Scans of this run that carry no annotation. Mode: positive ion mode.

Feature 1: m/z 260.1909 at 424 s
| m/z | rel. int. |
|---|---|
| 175.067 | 100 |
| 146.067 | 24 |
| 147.072 | 18 |
| 159.068 | 14 |
| 158.062 | 14 |
| 188.077 | 8 |
| 160.074 | 8 |
| 176.071 | 8 |
| 186.055 | 7 |
| 187.064 | 7 |
| 247.120 | 6 |
| 128.056 | 6 |
| 200.117 | 6 |
| 116.060 | 5 |
| 130.066 | 5 |
| 162.059 | 5 |
| 157.059 | 5 |
| 91.062 | 4 |

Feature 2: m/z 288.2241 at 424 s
| m/z | rel. int. |
|---|---|
| 286.183 | 100 |
| 175.065 | 82 |
| 186.058 | 73 |
| 188.077 | 68 |
| 187.063 | 25 |
| 176.070 | 22 |
| 174.062 | 21 |
| 159.073 | 15 |
| 189.080 | 14 |
| 147.067 | 14 |
| 172.078 | 12 |
| 200.076 | 12 |
| 201.079 | 11 |
| 185.090 | 10 |
| 158.059 | 9 |
| 184.072 | 8 |
| 202.089 | 8 |
| 270.193 | 7 |

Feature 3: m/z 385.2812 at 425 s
| m/z | rel. int. |
|---|---|
| 273.125 | 100 |
| 160.999 | 70 |
| 102.015 | 14 |
| 274.129 | 14 |
| 118.977 | 11 |
| 275.124 | 6 |
| 161.998 | 6 |
| 162.994 | 4 |
| 231.101 | 4 |
| 264.209 | 3 |
| 184.899 | 3 |
| 311.291 | 2 |
| 288.252 | 2 |

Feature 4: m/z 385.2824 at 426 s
| m/z | rel. int. |
|---|---|
| 273.126 | 100 |
| 160.999 | 77 |
| 102.016 | 30 |
| 274.129 | 12 |
| 275.122 | 6 |
| 162.993 | 6 |
| 118.980 | 6 |
| 162.001 | 6 |
| 231.102 | 2 |

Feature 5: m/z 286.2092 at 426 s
| m/z | rel. int. |
|---|---|
| 186.062 | 100 |
| 175.069 | 85 |
| 188.074 | 34 |
| 202.089 | 17 |
| 174.059 | 16 |
| 147.071 | 13 |
| 159.070 | 13 |
| 146.065 | 13 |
| 189.081 | 13 |
| 187.061 | 10 |
| 230.121 | 9 |
| 190.084 | 8 |
| 240.146 | 8 |
| 214.132 | 7 |
| 271.186 | 7 |
| 105.046 | 6 |
| 184.076 | 6 |
| 201.074 | 6 |

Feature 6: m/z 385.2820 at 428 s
| m/z | rel. int. |
|---|---|
| 273.125 | 100 |
| 160.999 | 66 |
| 102.017 | 33 |
| 274.126 | 13 |
| 275.123 | 9 |
| 118.979 | 7 |
| 231.105 | 4 |
| 161.998 | 3 |
| 162.998 | 3 |

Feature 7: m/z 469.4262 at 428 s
| m/z | rel. int. |
|---|---|
| 172.120 | 100 |
| 116.058 | 39 |
| 272.258 | 20 |
| 158.967 | 19 |
| 430.414 | 19 |
| 218.077 | 17 |
| 170.101 | 17 |
| 286.189 | 16 |
| 301.042 | 16 |
| 467.318 | 15 |
| 367.297 | 14 |
| 146.068 | 13 |
| 328.332 | 13 |
| 385.186 | 13 |
| 260.160 | 11 |

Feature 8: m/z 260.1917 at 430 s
| m/z | rel. int. |
|---|---|
| 175.069 | 100 |
| 147.069 | 51 |
| 188.073 | 48 |
| 159.074 | 41 |
| 146.063 | 37 |
| 176.077 | 25 |
| 160.077 | 21 |
| 130.072 | 19 |
| 187.065 | 13 |
| 189.077 | 13 |
| 190.083 | 12 |
| 119.080 | 11 |
| 186.065 | 11 |
| 162.059 | 11 |
| 200.106 | 10 |
| 232.171 | 9 |
| 214.122 | 8 |
| 148.084 | 8 |

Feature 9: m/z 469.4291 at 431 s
| m/z | rel. int. |
|---|---|
| 172.120 | 100 |
| 116.052 | 29 |
| 451.993 | 20 |
| 466.403 | 20 |
| 314.210 | 15 |
| 425.362 | 15 |
| 430.306 | 13 |
| 158.966 | 13 |
| 286.177 | 12 |
| 381.303 | 12 |
| 467.392 | 11 |

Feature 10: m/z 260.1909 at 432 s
| m/z | rel. int. |
|---|---|
| 175.067 | 100 |
| 258.176 | 23 |
| 188.077 | 22 |
| 186.069 | 15 |
| 176.068 | 12 |
| 159.071 | 12 |
| 147.074 | 11 |
| 148.077 | 10 |
| 130.071 | 10 |
| 200.102 | 10 |
| 189.080 | 8 |
| 214.123 | 7 |
| 146.064 | 7 |
| 93.062 | 7 |
| 187.072 | 5 |
| 173.090 | 5 |
| 203.103 | 5 |
| 243.048 | 5 |

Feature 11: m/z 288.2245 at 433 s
| m/z | rel. int. |
|---|---|
| 286.185 | 100 |
| 175.067 | 73 |
| 186.059 | 49 |
| 188.073 | 27 |
| 159.073 | 16 |
| 176.071 | 15 |
| 187.062 | 11 |
| 202.087 | 11 |
| 201.079 | 10 |
| 174.055 | 8 |
| 147.071 | 7 |
| 252.763 | 6 |
| 144.044 | 6 |
| 184.074 | 5 |
| 189.080 | 5 |
| 162.054 | 5 |
| 158.070 | 4 |
| 199.096 | 4 |

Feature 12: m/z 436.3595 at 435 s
| m/z | rel. int. |
|---|---|
| 380.271 | 100 |
| 406.280 | 35 |
| 421.305 | 20 |
| 107.094 | 19 |
| 405.272 | 16 |
| 364.238 | 15 |
| 387.958 | 15 |
| 420.299 | 15 |
| 381.257 | 14 |
| 314.224 | 13 |
| 378.248 | 12 |
| 365.243 | 11 |
| 202.116 | 10 |
| 379.244 | 10 |
| 324.200 | 9 |

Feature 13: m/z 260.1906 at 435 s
| m/z | rel. int. |
|---|---|
| 175.069 | 100 |
| 258.159 | 31 |
| 176.074 | 27 |
| 147.072 | 25 |
| 188.076 | 23 |
| 159.073 | 19 |
| 146.065 | 15 |
| 158.062 | 15 |
| 160.069 | 12 |
| 174.053 | 12 |
| 148.078 | 11 |
| 173.080 | 11 |
| 162.052 | 9 |
| 186.089 | 9 |
| 196.081 | 9 |
| 119.074 | 8 |
| 172.081 | 8 |
| 189.085 | 8 |

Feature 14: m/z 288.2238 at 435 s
| m/z | rel. int. |
|---|---|
| 286.187 | 100 |
| 186.059 | 73 |
| 175.068 | 53 |
| 146.064 | 12 |
| 147.075 | 11 |
| 159.074 | 11 |
| 176.073 | 11 |
| 188.073 | 10 |
| 200.075 | 9 |
| 198.096 | 8 |
| 174.060 | 7 |
| 219.181 | 6 |
| 132.040 | 6 |
| 148.070 | 6 |
| 184.087 | 6 |
| 254.151 | 6 |
| 214.152 | 5 |
| 112.085 | 5 |

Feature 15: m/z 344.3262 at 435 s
| m/z | rel. int. |
|---|---|
| 328.271 | 100 |
| 329.277 | 53 |
| 148.117 | 23 |
| 314.250 | 19 |
| 232.174 | 18 |
| 330.285 | 15 |
| 342.230 | 12 |
| 203.141 | 12 |
| 211.224 | 9 |
| 230.163 | 9 |
| 258.189 | 9 |
| 245.181 | 9 |
| 202.118 | 8 |

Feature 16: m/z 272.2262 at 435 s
| m/z | rel. int. |
|---|---|
| 159.071 | 100 |
| 270.191 | 98 |
| 185.088 | 87 |
| 184.081 | 84 |
| 172.079 | 63 |
| 175.064 | 31 |
| 186.092 | 31 |
| 160.076 | 20 |
| 207.057 | 18 |
| 199.118 | 17 |
| 212.114 | 17 |
| 132.047 | 16 |
| 173.091 | 16 |
| 200.073 | 16 |
| 256.140 | 15 |
| 158.069 | 12 |

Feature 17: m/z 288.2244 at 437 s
| m/z | rel. int. |
|---|---|
| 175.066 | 100 |
| 286.189 | 83 |
| 186.059 | 52 |
| 202.085 | 24 |
| 184.076 | 24 |
| 188.073 | 19 |
| 146.066 | 14 |
| 159.071 | 14 |
| 200.072 | 8 |
| 172.081 | 7 |
| 177.077 | 6 |
| 130.069 | 6 |
| 147.070 | 6 |
| 106.074 | 6 |
| 187.068 | 6 |
| 203.103 | 5 |
| 119.080 | 5 |
| 174.061 | 5 |

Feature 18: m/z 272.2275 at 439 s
| m/z | rel. int. |
|---|---|
| 184.077 | 100 |
| 159.074 | 64 |
| 270.187 | 60 |
| 186.096 | 21 |
| 168.086 | 20 |
| 185.084 | 19 |
| 172.082 | 17 |
| 158.067 | 11 |
| 144.048 | 10 |
| 175.065 | 10 |
| 169.079 | 9 |
| 160.077 | 9 |
| 247.941 | 7 |
| 176.062 | 7 |
| 187.106 | 7 |
| 173.086 | 5 |

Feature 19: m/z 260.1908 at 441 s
| m/z | rel. int. |
|---|---|
| 175.069 | 100 |
| 159.075 | 33 |
| 147.067 | 31 |
| 186.059 | 28 |
| 160.077 | 20 |
| 171.068 | 19 |
| 146.056 | 18 |
| 176.071 | 16 |
| 158.067 | 16 |
| 177.070 | 16 |
| 258.151 | 16 |
| 161.046 | 15 |
| 200.116 | 15 |
| 132.046 | 14 |
| 189.081 | 14 |
| 187.072 | 13 |
| 163.034 | 12 |
| 145.060 | 12 |

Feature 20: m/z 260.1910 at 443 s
| m/z | rel. int. |
|---|---|
| 175.064 | 100 |
| 188.073 | 45 |
| 159.071 | 44 |
| 189.086 | 34 |
| 146.068 | 30 |
| 130.069 | 28 |
| 160.082 | 23 |
| 104.055 | 23 |
| 162.060 | 23 |
| 172.085 | 20 |
| 242.155 | 20 |
| 118.074 | 19 |
| 236.789 | 19 |
| 147.078 | 15 |
| 184.077 | 15 |
| 173.082 | 14 |

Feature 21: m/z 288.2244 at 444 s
| m/z | rel. int. |
|---|---|
| 175.066 | 100 |
| 286.185 | 90 |
| 186.058 | 49 |
| 146.062 | 22 |
| 147.074 | 21 |
| 189.074 | 16 |
| 187.055 | 16 |
| 154.070 | 15 |
| 188.071 | 14 |
| 190.082 | 14 |
| 197.117 | 12 |
| 199.099 | 10 |
| 267.056 | 10 |
| 159.074 | 9 |
| 176.086 | 9 |
| 202.087 | 9 |
| 184.086 | 8 |
| 259.198 | 8 |

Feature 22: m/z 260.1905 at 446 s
| m/z | rel. int. |
|---|---|
| 175.066 | 100 |
| 176.054 | 34 |
| 258.149 | 32 |
| 147.065 | 31 |
| 146.078 | 18 |
| 159.074 | 17 |
| 226.122 | 16 |
| 230.156 | 16 |
| 186.062 | 15 |
| 158.060 | 15 |
| 148.077 | 14 |
| 245.189 | 14 |
| 160.083 | 14 |
| 130.076 | 12 |
| 187.064 | 10 |
| 248.143 | 9 |
| 198.102 | 9 |

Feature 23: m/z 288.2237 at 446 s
| m/z | rel. int. |
|---|---|
| 286.184 | 100 |
| 186.059 | 83 |
| 175.069 | 67 |
| 188.078 | 50 |
| 146.066 | 35 |
| 200.077 | 26 |
| 189.080 | 24 |
| 202.087 | 21 |
| 173.090 | 20 |
| 174.055 | 20 |
| 197.089 | 19 |
| 184.085 | 17 |
| 172.080 | 17 |
| 187.055 | 16 |
| 203.103 | 14 |
| 162.055 | 13 |
| 159.087 | 11 |
| 199.126 | 11 |

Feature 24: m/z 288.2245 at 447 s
| m/z | rel. int. |
|---|---|
| 175.070 | 100 |
| 286.188 | 79 |
| 186.060 | 64 |
| 176.069 | 36 |
| 159.073 | 34 |
| 160.078 | 29 |
| 201.083 | 26 |
| 177.071 | 25 |
| 200.072 | 20 |
| 130.069 | 20 |
| 146.075 | 18 |
| 174.073 | 18 |
| 156.087 | 17 |
| 162.055 | 17 |
| 198.099 | 17 |
| 188.077 | 15 |
| 202.106 | 15 |
| 244.073 | 13 |

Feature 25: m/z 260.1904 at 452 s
| m/z | rel. int. |
|---|---|
| 175.067 | 100 |
| 147.066 | 13 |
| 146.073 | 13 |
| 190.084 | 13 |
| 258.153 | 13 |
| 189.073 | 12 |
| 130.075 | 11 |
| 159.079 | 10 |
| 162.068 | 10 |
| 188.077 | 10 |
| 133.059 | 10 |
| 186.087 | 6 |

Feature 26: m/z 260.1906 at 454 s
| m/z | rel. int. |
|---|---|
| 175.069 | 100 |
| 147.071 | 23 |
| 258.160 | 15 |
| 189.075 | 14 |
| 158.092 | 13 |
| 146.065 | 13 |
| 159.078 | 12 |
| 202.097 | 12 |
| 214.095 | 10 |
| 161.059 | 9 |
| 216.114 | 8 |
| 232.182 | 8 |
| 188.072 | 6 |
| 186.088 | 6 |

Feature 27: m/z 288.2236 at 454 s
| m/z | rel. int. |
|---|---|
| 286.187 | 100 |
| 186.061 | 66 |
| 175.070 | 49 |
| 188.079 | 27 |
| 159.071 | 19 |
| 187.061 | 19 |
| 144.049 | 14 |
| 172.077 | 14 |
| 161.079 | 12 |
| 174.060 | 12 |
| 200.072 | 12 |
| 132.054 | 11 |
| 176.080 | 11 |
| 189.080 | 8 |
| 230.128 | 8 |
| 162.076 | 8 |
| 184.072 | 8 |

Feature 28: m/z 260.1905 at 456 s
| m/z | rel. int. |
|---|---|
| 175.065 | 100 |
| 188.074 | 40 |
| 146.061 | 30 |
| 176.064 | 29 |
| 186.059 | 25 |
| 173.084 | 18 |
| 104.049 | 17 |
| 107.966 | 16 |
| 162.051 | 15 |
| 202.087 | 15 |
| 172.077 | 14 |
| 171.067 | 12 |
| 187.064 | 12 |
| 117.058 | 11 |
| 158.060 | 11 |
| 161.055 | 11 |
| 155.053 | 10 |
| 159.069 | 10 |

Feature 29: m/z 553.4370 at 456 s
| m/z | rel. int. |
|---|---|
| 313.187 | 100 |
| 314.192 | 39 |
| 263.216 | 21 |
| 387.190 | 11 |
| 550.626 | 11 |
| 268.182 | 9 |
| 246.129 | 9 |
| 551.389 | 8 |
| 509.379 | 8 |
| 519.340 | 7 |
| 406.335 | 7 |
| 551.692 | 5 |

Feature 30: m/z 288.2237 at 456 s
| m/z | rel. int. |
|---|---|
| 286.182 | 100 |
| 175.069 | 58 |
| 188.075 | 49 |
| 186.067 | 29 |
| 176.071 | 21 |
| 202.093 | 16 |
| 187.077 | 15 |
| 146.068 | 14 |
| 158.060 | 13 |
| 170.059 | 12 |
| 189.092 | 12 |
| 160.074 | 11 |
| 240.165 | 9 |
| 198.093 | 9 |
| 89.060 | 8 |
| 162.068 | 8 |
| 174.060 | 8 |
| 184.077 | 8 |

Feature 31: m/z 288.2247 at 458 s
| m/z | rel. int. |
|---|---|
| 286.186 | 100 |
| 186.059 | 59 |
| 175.070 | 49 |
| 188.073 | 35 |
| 147.070 | 19 |
| 159.073 | 19 |
| 200.074 | 17 |
| 176.069 | 14 |
| 270.200 | 11 |
| 215.084 | 10 |
| 129.075 | 9 |
| 198.093 | 8 |
| 174.064 | 8 |
| 146.058 | 8 |
| 184.085 | 7 |
| 187.065 | 7 |
| 202.096 | 7 |
| 189.092 | 6 |

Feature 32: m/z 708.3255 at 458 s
| m/z | rel. int. |
|---|---|
| 667.239 | 100 |
| 669.232 | 33 |
| 668.237 | 32 |
| 317.041 | 15 |
| 651.212 | 13 |
| 433.129 | 11 |
| 335.063 | 8 |
| 652.219 | 8 |
| 461.082 | 8 |
| 685.244 | 8 |
| 415.124 | 7 |
| 399.102 | 6 |
| 653.215 | 5 |
| 670.233 | 5 |
| 316.032 | 5 |
| 595.141 | 5 |
| 297.106 | 5 |
| 301.034 | 5 |

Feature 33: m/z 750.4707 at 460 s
| m/z | rel. int. |
|---|---|
| 709.377 | 100 |
| 710.384 | 55 |
| 711.379 | 40 |
| 712.382 | 16 |
| 693.365 | 11 |
| 322.959 | 7 |
| 710.042 | 7 |
| 401.211 | 7 |
| 687.247 | 7 |
| 694.351 | 7 |
| 650.001 | 6 |
| 237.142 | 5 |
| 695.375 | 5 |
| 387.214 | 5 |
| 653.329 | 5 |
| 582.523 | 5 |
| 711.741 | 5 |
| 573.238 | 4 |

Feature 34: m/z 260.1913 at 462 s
| m/z | rel. int. |
|---|---|
| 175.067 | 100 |
| 159.070 | 40 |
| 188.070 | 24 |
| 189.073 | 18 |
| 147.067 | 15 |
| 258.161 | 14 |
| 162.050 | 13 |
| 176.079 | 13 |
| 158.059 | 13 |
| 202.086 | 12 |
| 133.058 | 11 |
| 146.067 | 10 |
| 184.085 | 10 |
| 200.120 | 8 |

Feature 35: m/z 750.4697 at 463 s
| m/z | rel. int. |
|---|---|
| 709.376 | 100 |
| 710.379 | 43 |
| 711.387 | 35 |
| 712.368 | 13 |
| 654.324 | 8 |
| 693.326 | 7 |
| 694.351 | 7 |
| 301.195 | 7 |
| 695.328 | 7 |
| 375.241 | 7 |
| 521.212 | 7 |
| 487.196 | 6 |
| 633.450 | 5 |
| 709.031 | 5 |
| 717.226 | 5 |
| 679.448 | 5 |
| 617.503 | 4 |
| 708.655 | 4 |

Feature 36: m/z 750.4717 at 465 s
| m/z | rel. int. |
|---|---|
| 709.379 | 100 |
| 711.370 | 67 |
| 710.383 | 52 |
| 423.735 | 15 |
| 693.334 | 11 |
| 488.169 | 9 |
| 653.331 | 9 |
| 533.172 | 8 |
| 696.348 | 8 |
| 712.394 | 8 |
| 227.197 | 8 |
| 487.170 | 8 |
| 348.653 | 7 |
| 694.350 | 7 |
| 315.059 | 7 |
| 251.094 | 7 |
| 347.250 | 6 |
| 255.935 | 6 |

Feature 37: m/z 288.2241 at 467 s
| m/z | rel. int. |
|---|---|
| 286.190 | 100 |
| 175.067 | 44 |
| 186.059 | 44 |
| 147.069 | 30 |
| 183.092 | 16 |
| 188.079 | 15 |
| 168.087 | 14 |
| 159.076 | 12 |
| 190.075 | 12 |
| 211.097 | 12 |
| 184.077 | 11 |
| 201.083 | 11 |
| 148.077 | 11 |
| 162.059 | 11 |
| 155.085 | 10 |
| 187.055 | 10 |

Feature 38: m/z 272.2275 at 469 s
| m/z | rel. int. |
|---|---|
| 184.080 | 100 |
| 159.070 | 99 |
| 270.192 | 89 |
| 172.080 | 61 |
| 185.087 | 36 |
| 119.086 | 33 |
| 186.053 | 26 |

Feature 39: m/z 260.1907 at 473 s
| m/z | rel. int. |
|---|---|
| 175.064 | 100 |
| 159.079 | 71 |
| 147.074 | 44 |
| 130.069 | 16 |
| 247.140 | 15 |
| 258.150 | 14 |
| 146.070 | 12 |
| 174.056 | 11 |

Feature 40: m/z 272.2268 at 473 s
| m/z | rel. int. |
|---|---|
| 159.074 | 100 |
| 184.083 | 60 |
| 186.091 | 60 |
| 185.090 | 56 |
| 270.186 | 49 |
| 198.102 | 24 |
| 172.081 | 23 |
| 168.087 | 22 |
| 188.068 | 20 |
| 175.066 | 20 |
| 240.116 | 18 |

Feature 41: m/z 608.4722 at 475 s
| m/z | rel. int. |
|---|---|
| 316.079 | 100 |
| 317.060 | 100 |
| 605.429 | 97 |
| 466.393 | 81 |
| 565.252 | 78 |
| 566.258 | 72 |
| 129.997 | 66 |
| 333.074 | 66 |
| 599.713 | 62 |
| 606.425 | 56 |

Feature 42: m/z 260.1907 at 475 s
| m/z | rel. int. |
|---|---|
| 175.067 | 100 |
| 104.055 | 29 |
| 200.108 | 25 |
| 206.113 | 24 |
| 162.060 | 22 |
| 188.077 | 22 |
| 147.081 | 21 |
| 176.062 | 21 |
| 122.097 | 19 |
| 258.153 | 19 |
| 146.060 | 17 |
| 226.277 | 14 |

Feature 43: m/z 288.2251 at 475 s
| m/z | rel. int. |
|---|---|
| 186.058 | 100 |
| 286.187 | 66 |
| 188.072 | 34 |
| 175.068 | 28 |
| 147.071 | 25 |
| 173.093 | 23 |
| 159.068 | 21 |
| 203.095 | 21 |
| 227.140 | 21 |
| 200.081 | 16 |
| 162.052 | 15 |
| 170.942 | 15 |
| 270.191 | 15 |
| 176.072 | 14 |
| 174.056 | 12 |
| 198.085 | 12 |
| 212.123 | 12 |

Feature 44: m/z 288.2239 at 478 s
| m/z | rel. int. |
|---|---|
| 286.185 | 100 |
| 186.061 | 75 |
| 175.063 | 48 |
| 174.056 | 19 |
| 198.104 | 18 |
| 212.117 | 14 |
| 187.073 | 13 |
| 176.080 | 13 |
| 216.096 | 13 |
| 160.045 | 12 |
| 134.061 | 11 |
| 162.060 | 10 |
| 171.075 | 10 |
| 202.088 | 10 |

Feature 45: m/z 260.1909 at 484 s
| m/z | rel. int. |
|---|---|
| 175.069 | 100 |
| 176.070 | 76 |
| 147.070 | 56 |
| 186.057 | 31 |
| 224.095 | 23 |
| 187.063 | 16 |
| 258.157 | 16 |
| 173.081 | 14 |
| 146.063 | 11 |
| 159.078 | 8 |

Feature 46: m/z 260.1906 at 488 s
| m/z | rel. int. |
|---|---|
| 175.066 | 100 |
| 186.092 | 68 |
| 147.038 | 23 |
| 172.078 | 23 |
| 173.094 | 20 |
| 258.186 | 20 |
| 162.058 | 19 |
| 188.072 | 19 |
| 146.065 | 18 |
| 161.053 | 18 |
| 176.070 | 18 |
| 159.061 | 16 |
| 198.118 | 15 |
| 174.054 | 14 |

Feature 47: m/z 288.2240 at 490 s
| m/z | rel. int. |
|---|---|
| 286.178 | 100 |
| 175.067 | 37 |
| 187.064 | 17 |
| 176.071 | 12 |
| 147.081 | 11 |
| 172.076 | 11 |
| 154.062 | 11 |
| 174.064 | 9 |
| 186.048 | 8 |
| 192.225 | 8 |
| 191.069 | 7 |
| 146.067 | 7 |
| 240.175 | 7 |

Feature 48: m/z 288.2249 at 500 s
| m/z | rel. int. |
|---|---|
| 286.186 | 100 |
| 176.071 | 79 |
| 175.070 | 62 |
| 173.081 | 45 |
| 186.058 | 37 |
| 189.074 | 32 |
| 200.074 | 31 |
| 160.077 | 29 |
| 183.075 | 27 |
| 105.052 | 25 |
| 191.086 | 25 |
| 270.205 | 25 |
| 177.083 | 22 |
| 198.120 | 22 |
| 147.070 | 21 |
| 203.076 | 21 |
| 146.067 | 19 |
| 159.067 | 19 |

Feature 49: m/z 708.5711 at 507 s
| m/z | rel. int. |
|---|---|
| 495.266 | 100 |
| 607.395 | 98 |
| 551.329 | 61 |
| 439.206 | 56 |
| 496.271 | 25 |
| 663.463 | 25 |
| 608.412 | 17 |
| 664.457 | 15 |
| 552.341 | 14 |
| 440.210 | 10 |
| 609.406 | 8 |
| 497.288 | 7 |
| 307.118 | 6 |
| 383.158 | 6 |
| 553.345 | 5 |
| 106.955 | 4 |
| 441.178 | 4 |
| 628.745 | 3 |

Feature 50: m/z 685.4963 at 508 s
| m/z | rel. int. |
|---|---|
| 439.212 | 100 |
| 553.328 | 61 |
| 496.300 | 59 |
| 552.332 | 53 |
| 609.384 | 52 |
| 495.253 | 45 |
| 441.207 | 36 |
| 681.948 | 34 |
| 665.458 | 33 |
| 608.369 | 32 |
| 467.244 | 30 |
| 340.335 | 28 |

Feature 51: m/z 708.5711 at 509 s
| m/z | rel. int. |
|---|---|
| 495.270 | 100 |
| 607.392 | 77 |
| 551.332 | 61 |
| 439.207 | 43 |
| 663.459 | 35 |
| 608.396 | 35 |
| 496.267 | 20 |
| 664.453 | 16 |
| 552.331 | 15 |
| 440.208 | 11 |
| 497.280 | 10 |
| 226.957 | 9 |
| 383.144 | 9 |
| 384.153 | 7 |
| 553.337 | 5 |
| 377.319 | 5 |
| 609.392 | 5 |
| 702.150 | 5 |

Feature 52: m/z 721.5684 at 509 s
| m/z | rel. int. |
|---|---|
| 685.439 | 100 |
| 686.438 | 16 |
| 226.952 | 15 |
| 90.977 | 11 |
| 242.929 | 9 |
| 664.464 | 8 |
| 129.996 | 7 |
| 174.948 | 6 |
| 596.281 | 6 |
| 607.395 | 6 |
| 551.323 | 6 |
| 265.246 | 6 |
| 437.210 | 5 |

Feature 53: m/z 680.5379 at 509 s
| m/z | rel. int. |
|---|---|
| 551.332 | 100 |
| 607.391 | 98 |
| 439.206 | 96 |
| 495.267 | 87 |
| 663.452 | 59 |
| 383.142 | 57 |
| 552.335 | 38 |
| 496.274 | 38 |
| 440.207 | 34 |
| 608.394 | 28 |
| 664.456 | 19 |
| 327.081 | 15 |
| 385.148 | 14 |
| 497.269 | 14 |
| 665.454 | 13 |
| 363.178 | 10 |
| 175.142 | 9 |
| 307.110 | 8 |

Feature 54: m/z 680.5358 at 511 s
| m/z | rel. int. |
|---|---|
| 495.268 | 100 |
| 551.325 | 79 |
| 607.391 | 69 |
| 439.206 | 37 |
| 496.275 | 30 |
| 663.452 | 26 |
| 552.332 | 26 |
| 608.393 | 24 |
| 440.211 | 22 |
| 383.143 | 15 |
| 553.337 | 12 |
| 664.468 | 11 |
| 609.404 | 7 |
| 665.460 | 6 |
| 497.263 | 5 |
| 611.443 | 5 |
| 272.068 | 4 |
| 308.094 | 4 |

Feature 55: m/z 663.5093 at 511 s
| m/z | rel. int. |
|---|---|
| 495.269 | 100 |
| 439.203 | 69 |
| 551.332 | 55 |
| 383.142 | 34 |
| 607.385 | 30 |
| 552.324 | 27 |
| 226.947 | 26 |
| 440.208 | 22 |
| 496.269 | 21 |
| 327.081 | 16 |
| 609.411 | 15 |
| 564.709 | 14 |
| 608.405 | 13 |
| 384.148 | 11 |
| 572.719 | 9 |
| 253.056 | 7 |
| 385.160 | 7 |
| 497.295 | 7 |

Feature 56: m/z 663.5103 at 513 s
| m/z | rel. int. |
|---|---|
| 495.275 | 100 |
| 551.330 | 80 |
| 439.204 | 75 |
| 383.144 | 49 |
| 607.401 | 40 |
| 496.271 | 37 |
| 552.337 | 26 |
| 440.199 | 20 |
| 327.068 | 19 |
| 251.056 | 11 |
| 555.585 | 9 |
| 363.190 | 8 |
| 199.244 | 7 |
| 489.270 | 7 |
| 253.880 | 7 |
| 384.141 | 7 |
| 147.125 | 6 |
| 610.477 | 6 |

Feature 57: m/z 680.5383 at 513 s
| m/z | rel. int. |
|---|---|
| 607.393 | 100 |
| 551.335 | 95 |
| 495.272 | 76 |
| 439.208 | 53 |
| 496.274 | 38 |
| 552.337 | 38 |
| 608.400 | 36 |
| 383.151 | 30 |
| 663.472 | 23 |
| 440.206 | 15 |
| 664.453 | 10 |
| 543.927 | 9 |
| 363.168 | 8 |
| 307.109 | 8 |
| 665.540 | 8 |
| 553.330 | 6 |
| 609.407 | 6 |
| 489.340 | 6 |

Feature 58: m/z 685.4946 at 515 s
| m/z | rel. int. |
|---|---|
| 609.412 | 100 |
| 552.326 | 98 |
| 553.337 | 92 |
| 610.501 | 73 |
| 380.261 | 65 |
| 439.208 | 58 |
| 441.226 | 54 |
| 393.298 | 48 |
| 495.266 | 46 |
| 496.260 | 46 |
| 497.271 | 42 |
| 289.922 | 40 |
| 554.473 | 40 |

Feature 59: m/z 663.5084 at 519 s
| m/z | rel. int. |
|---|---|
| 551.325 | 100 |
| 495.272 | 92 |
| 439.205 | 47 |
| 496.285 | 30 |
| 607.392 | 30 |
| 552.342 | 29 |
| 440.202 | 24 |
| 383.145 | 21 |
| 327.091 | 12 |
| 427.668 | 10 |
| 497.261 | 10 |
| 307.109 | 9 |
| 363.167 | 8 |
| 441.192 | 7 |
| 384.149 | 7 |
| 495.710 | 7 |
| 494.761 | 6 |
| 328.078 | 5 |

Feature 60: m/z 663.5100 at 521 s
| m/z | rel. int. |
|---|---|
| 495.267 | 100 |
| 439.202 | 53 |
| 551.332 | 49 |
| 552.331 | 21 |
| 383.148 | 19 |
| 607.389 | 18 |
| 440.206 | 13 |
| 496.294 | 11 |
| 384.152 | 8 |
| 327.081 | 7 |
| 436.372 | 7 |
| 326.199 | 7 |
| 363.173 | 6 |
| 371.167 | 6 |
| 419.234 | 5 |
| 497.280 | 5 |
| 537.390 | 4 |
| 369.278 | 4 |

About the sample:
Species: Pseudomonas aeruginosa
Mass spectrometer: microTOF LC
Sample: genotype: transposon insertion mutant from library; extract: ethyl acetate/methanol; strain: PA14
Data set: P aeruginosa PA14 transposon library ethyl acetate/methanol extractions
